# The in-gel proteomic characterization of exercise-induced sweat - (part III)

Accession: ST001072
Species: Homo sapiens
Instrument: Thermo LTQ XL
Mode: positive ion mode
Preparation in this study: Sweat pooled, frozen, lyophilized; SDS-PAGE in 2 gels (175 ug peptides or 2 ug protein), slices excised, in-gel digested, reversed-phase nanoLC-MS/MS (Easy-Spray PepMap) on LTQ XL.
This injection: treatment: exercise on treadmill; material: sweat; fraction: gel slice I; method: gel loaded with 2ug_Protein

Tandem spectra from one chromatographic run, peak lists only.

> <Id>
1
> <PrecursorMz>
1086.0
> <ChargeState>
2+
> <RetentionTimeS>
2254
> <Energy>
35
m/z,I [%]
946.6,6
964.6,100
1048.7,7
1059.6,5
1068.1,10
1068.8,12
1189.6,23
1190.6,15
1207.6,92
1694.8,11
//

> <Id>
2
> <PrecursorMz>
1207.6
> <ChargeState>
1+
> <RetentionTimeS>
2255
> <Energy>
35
m/z,I [%]
1004.5,4
1007.6,5
1075.4,7
1145.0,4
1150.2,4
1154.6,11
1171.7,12
1172.7,13
1189.6,100
1190.7,32
//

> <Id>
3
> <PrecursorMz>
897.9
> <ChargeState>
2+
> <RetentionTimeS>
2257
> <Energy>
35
m/z,I [%]
447.3,21
633.5,15
690.5,41
777.5,100
778.6,25
798.5,34
880.5,47
1000.4,47
1018.5,14
1330.7,16
//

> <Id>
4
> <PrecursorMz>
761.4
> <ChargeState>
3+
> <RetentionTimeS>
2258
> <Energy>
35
m/z,I [%]
705.2,58
744.3,37
750.2,64
833.3,75
855.6,34
917.2,56
920.4,100
976.9,43
1020.4,71
1069.3,54
//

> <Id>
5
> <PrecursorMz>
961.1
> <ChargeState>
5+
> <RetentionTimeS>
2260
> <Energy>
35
m/z,I [%]
903.5,22
1144.2,8
1148.7,13
1204.2,100
1304.3,9
//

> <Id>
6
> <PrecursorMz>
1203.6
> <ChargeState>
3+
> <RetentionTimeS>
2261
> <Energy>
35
m/z,I [%]
1111.7,34
1170.9,19
1186.8,19
1361.4,21
1404.6,21
1462.2,38
1518.1,20
1561.9,100
1611.3,33
1612.1,18
//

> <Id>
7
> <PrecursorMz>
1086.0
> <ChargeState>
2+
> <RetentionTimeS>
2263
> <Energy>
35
m/z,I [%]
893.5,6
946.5,7
964.6,99
1048.6,8
1067.9,12
1068.8,12
1189.6,23
1190.7,16
1207.6,100
1695.0,10
//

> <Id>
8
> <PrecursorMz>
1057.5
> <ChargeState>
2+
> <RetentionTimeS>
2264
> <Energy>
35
m/z,I [%]
889.5,12
890.5,6
907.6,94
939.0,8
1039.9,16
1189.7,25
1190.6,11
1207.6,100
1221.7,5
1694.8,11
//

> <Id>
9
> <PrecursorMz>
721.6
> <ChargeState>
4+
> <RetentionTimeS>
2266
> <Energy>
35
m/z,I [%]
664.7,15
679.0,31
683.5,9
702.2,8
758.6,8
777.8,100
814.8,20
820.5,32
853.5,6
905.1,9
//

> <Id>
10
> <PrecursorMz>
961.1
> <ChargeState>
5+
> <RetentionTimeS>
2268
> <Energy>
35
m/z,I [%]
903.5,23
1144.3,8
1148.7,13
1204.3,100
1237.2,6
1266.2,5
1304.3,7
//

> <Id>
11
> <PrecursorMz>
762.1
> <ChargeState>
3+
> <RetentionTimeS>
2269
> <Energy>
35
m/z,I [%]
605.9,28
653.5,33
662.7,22
750.5,62
920.3,23
961.5,59
1013.0,31
1020.5,31
1060.7,42
1069.9,100
//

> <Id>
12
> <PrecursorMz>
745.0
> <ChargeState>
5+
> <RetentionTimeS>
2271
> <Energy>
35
m/z,I [%]
649.6,45
664.6,47
815.3,47
833.2,100
879.5,76
880.3,71
917.4,56
936.4,54
979.6,64
980.3,65
//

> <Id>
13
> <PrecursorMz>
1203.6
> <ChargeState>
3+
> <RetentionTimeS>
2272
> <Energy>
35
m/z,I [%]
1111.5,36
1170.8,27
1171.7,33
1186.1,39
1404.6,30
1461.6,45
1462.5,32
1561.7,100
1562.6,40
1611.2,30
//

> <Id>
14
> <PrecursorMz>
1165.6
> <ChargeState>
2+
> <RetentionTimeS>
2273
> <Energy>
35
m/z,I [%]
922.5,41
967.7,44
1050.5,54
1096.9,54
1121.6,91
1209.8,100
1280.8,76
1408.9,66
1625.0,47
1973.2,65
//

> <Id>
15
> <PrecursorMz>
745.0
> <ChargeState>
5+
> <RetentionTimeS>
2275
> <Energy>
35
m/z,I [%]
649.6,31
664.7,28
815.2,36
833.2,69
879.8,97
882.4,21
917.4,51
936.3,24
977.4,25
979.8,100
//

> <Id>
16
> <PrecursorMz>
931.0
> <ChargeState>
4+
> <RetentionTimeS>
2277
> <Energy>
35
m/z,I [%]
755.5,18
881.9,15
979.9,16
1014.6,16
1105.1,18
1122.9,29
1162.9,100
1196.0,22
1200.5,15
1214.8,15
//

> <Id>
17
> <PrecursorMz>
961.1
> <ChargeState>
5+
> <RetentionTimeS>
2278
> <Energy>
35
m/z,I [%]
653.6,11
746.8,16
903.4,35
911.5,20
942.7,9
1144.2,17
1148.7,26
1204.0,100
1204.6,70
1304.3,13
//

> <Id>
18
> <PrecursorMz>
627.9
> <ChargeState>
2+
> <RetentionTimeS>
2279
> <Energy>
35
m/z,I [%]
247.1,32
375.3,69
618.9,42
730.6,49
767.5,32
862.5,53
880.5,92
944.6,48
1008.5,100
1107.7,96
//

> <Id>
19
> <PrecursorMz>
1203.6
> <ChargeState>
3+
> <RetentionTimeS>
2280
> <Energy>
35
m/z,I [%]
1111.5,29
1171.7,42
1186.5,47
1188.9,24
1462.0,53
1552.8,27
1553.7,24
1561.8,100
1562.5,40
1611.4,44
//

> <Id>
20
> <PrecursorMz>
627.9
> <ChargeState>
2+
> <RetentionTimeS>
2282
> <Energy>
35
m/z,I [%]
247.2,31
375.3,58
463.8,31
619.0,47
730.5,46
862.6,41
880.5,93
944.6,49
1008.5,100
1107.7,92
//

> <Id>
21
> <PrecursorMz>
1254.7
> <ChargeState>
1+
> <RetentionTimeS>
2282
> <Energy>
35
m/z,I [%]
699.5,6
749.4,16
767.6,9
862.5,17
880.5,13
1008.7,7
1089.7,24
1107.7,100
1236.7,7
//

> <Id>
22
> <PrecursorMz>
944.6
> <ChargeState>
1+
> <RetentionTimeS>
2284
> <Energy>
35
m/z,I [%]
375.3,5
439.2,8
457.3,11
542.3,4
552.3,17
570.3,19
698.4,9
779.7,26
797.6,100
926.5,7
//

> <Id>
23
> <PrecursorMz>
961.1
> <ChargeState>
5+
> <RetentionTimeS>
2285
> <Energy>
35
m/z,I [%]
603.9,11
653.6,20
746.7,30
902.6,10
903.5,25
911.1,18
911.8,15
1148.6,22
1176.9,10
1204.1,100
//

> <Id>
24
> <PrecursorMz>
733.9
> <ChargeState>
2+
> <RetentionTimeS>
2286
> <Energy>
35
m/z,I [%]
575.4,18
579.4,16
618.9,22
645.7,13
650.7,13
654.5,25
659.4,50
668.4,100
921.6,12
1034.8,15
//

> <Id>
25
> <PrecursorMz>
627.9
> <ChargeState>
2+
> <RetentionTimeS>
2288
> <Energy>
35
m/z,I [%]
247.2,37
375.2,65
618.9,47
730.5,51
767.5,36
862.5,56
880.4,100
944.6,51
1008.7,98
1107.7,95
//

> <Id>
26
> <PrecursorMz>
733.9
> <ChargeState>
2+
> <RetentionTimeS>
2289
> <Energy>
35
m/z,I [%]
575.4,19
579.4,15
610.0,13
618.9,20
620.4,10
654.4,26
659.5,52
668.5,100
921.6,13
1034.7,20
//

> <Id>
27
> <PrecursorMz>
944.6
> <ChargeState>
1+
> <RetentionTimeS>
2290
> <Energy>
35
m/z,I [%]
375.4,5
439.3,7
457.2,12
552.3,16
570.3,19
698.6,8
779.6,28
797.6,100
923.5,10
926.7,7
//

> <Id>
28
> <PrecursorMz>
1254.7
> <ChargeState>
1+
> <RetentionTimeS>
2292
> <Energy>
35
m/z,I [%]
699.5,5
749.4,16
767.6,8
862.5,16
880.6,10
1008.5,8
1089.7,23
1107.8,100
1236.9,8
//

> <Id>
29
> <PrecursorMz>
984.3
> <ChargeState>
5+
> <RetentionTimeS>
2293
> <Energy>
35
m/z,I [%]
928.1,17
932.4,100
967.9,22
1013.6,19
1051.2,13
1080.4,46
1193.6,17
1237.1,21
1242.3,29
1243.0,96
//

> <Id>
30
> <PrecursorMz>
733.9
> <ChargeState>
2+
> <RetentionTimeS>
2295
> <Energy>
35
m/z,I [%]
575.3,18
579.4,17
618.9,22
620.4,13
650.7,13
654.5,28
659.5,61
668.4,100
921.6,14
1034.6,15
//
